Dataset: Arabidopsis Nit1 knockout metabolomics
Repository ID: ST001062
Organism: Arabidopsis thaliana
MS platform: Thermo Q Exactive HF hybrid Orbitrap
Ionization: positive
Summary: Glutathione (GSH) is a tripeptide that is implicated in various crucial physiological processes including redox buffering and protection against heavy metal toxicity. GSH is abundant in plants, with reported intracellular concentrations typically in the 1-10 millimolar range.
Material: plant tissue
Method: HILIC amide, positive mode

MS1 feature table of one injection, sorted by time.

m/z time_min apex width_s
302.1715 7.88 1.2e6 3
120.0657 7.88 1.1e6 3
138.0552 7.88 1.0e6 4
464.2875 7.89 6.8e6 3
150.0763 7.89 2.7e6 3
482.2651 7.89 2.2e6 2
118.0653 7.89 1.8e6 9
219.1343 7.89 1.7e6 5
276.1745 7.89 1.5e6 3
277.0623 7.89 1.2e6 3
61.0400 7.89 1.2e6 8
300.1083 7.89 1.2e6 3
292.2024 7.90 7.2e6 4
362.0866 7.90 2.4e6 3
260.1609 7.90 1.1e6 3
200.1033 7.90 1.0e6 3
259.0218 7.90 9.0e5 4
206.1656 7.90 8.8e5 3
243.0480 7.90 9.4e5 4
220.1183 7.91 4.6e6 3
204.0870 7.91 3.9e6 3
247.1292 7.91 1.8e6 3
447.1589 7.91 1.2e6 3
305.0847 7.91 1.2e6 3
425.1773 7.91 9.9e5 3
254.2230 7.91 9.3e5 3
463.1331 7.91 8.9e5 3
339.0594 7.91 8.9e5 2
88.0759 7.92 7.3e6 3
248.1132 7.92 6.0e6 2
180.0692 7.92 2.7e6 3
249.0374 7.92 2.6e6 10
529.2223 7.92 2.5e6 2
230.1027 7.92 2.2e6 2
261.1449 7.92 1.9e6 2
166.0535 7.92 1.7e6 2
193.0710 7.92 1.3e6 6
348.1407 7.92 1.1e6 3
230.1867 7.92 1.0e6 7
406.1148 7.92 9.8e5 2
234.1088 7.93 1.0e6 3
144.0658 7.93 7.3e6 2
115.0868 7.93 1.2e6 3
147.0224 7.93 9.4e5 5
100.0758 7.94 6.9e6 2
74.0966 7.95 3.2e6 5
375.1152 7.95 1.4e6 3
269.1843 7.96 5.1e6 2
136.0928 7.96 3.6e6 2
258.1453 7.96 3.6e6 3
515.2606 7.96 3.0e6 2
605.2057 7.96 2.3e6 2
471.1173 7.96 1.9e6 3
323.1243 7.96 1.8e6 2
148.0595 7.96 1.7e6 42
212.1032 7.96 1.6e6 3
235.1114 7.96 1.5e6 3
323.2122 7.96 1.1e6 2
72.0446 7.96 9.7e5 3
233.1133 7.97 1.5e6 5
303.1379 7.97 1.3e6 3
136.0992 7.98 5.0e6 2
86.0602 7.98 2.9e6 3
206.0849 7.98 2.6e6 3
286.1766 7.98 9.8e5 6
241.0744 7.98 9.3e5 15
91.0521 7.98 9.1e5 3
365.1827 7.98 8.7e5 3
353.1348 7.98 8.3e5 2
265.0679 7.99 3.6e6 4
300.1293 7.99 2.6e6 4
436.1456 7.99 2.5e6 3
332.1456 7.99 2.4e6 4
366.1696 7.99 9.5e5 3
337.1400 7.99 1.3e6 3
397.1539 8.00 1.6e6 3
260.1610 8.00 1.1e6 3
259.1406 8.00 8.5e5 4
280.1395 8.01 6.5e6 7
293.1348 8.01 6.3e6 10
198.0876 8.01 5.1e6 3
258.0976 8.01 1.1e6 4
357.2137 8.01 1.1e6 3
262.1290 8.01 1.1e6 7
304.1771 8.01 1.1e6 3
419.1124 8.01 1.1e6 2
256.0819 8.01 4.8e6 3
176.0669 8.01 1.4e6 2
173.0560 8.01 1.4e6 8
407.0779 8.01 1.2e6 3
391.1039 8.01 1.1e6 3
100.0759 8.03 7.0e6 8
275.1242 8.04 7.1e6 3
176.0920 8.04 6.3e6 6
180.0869 8.04 6.2e6 6
147.0766 8.04 3.2e6 9
203.1030 8.04 2.3e6 3
335.0954 8.04 1.5e6 8
295.1296 8.04 1.3e6 2
541.1829 8.04 1.3e6 3
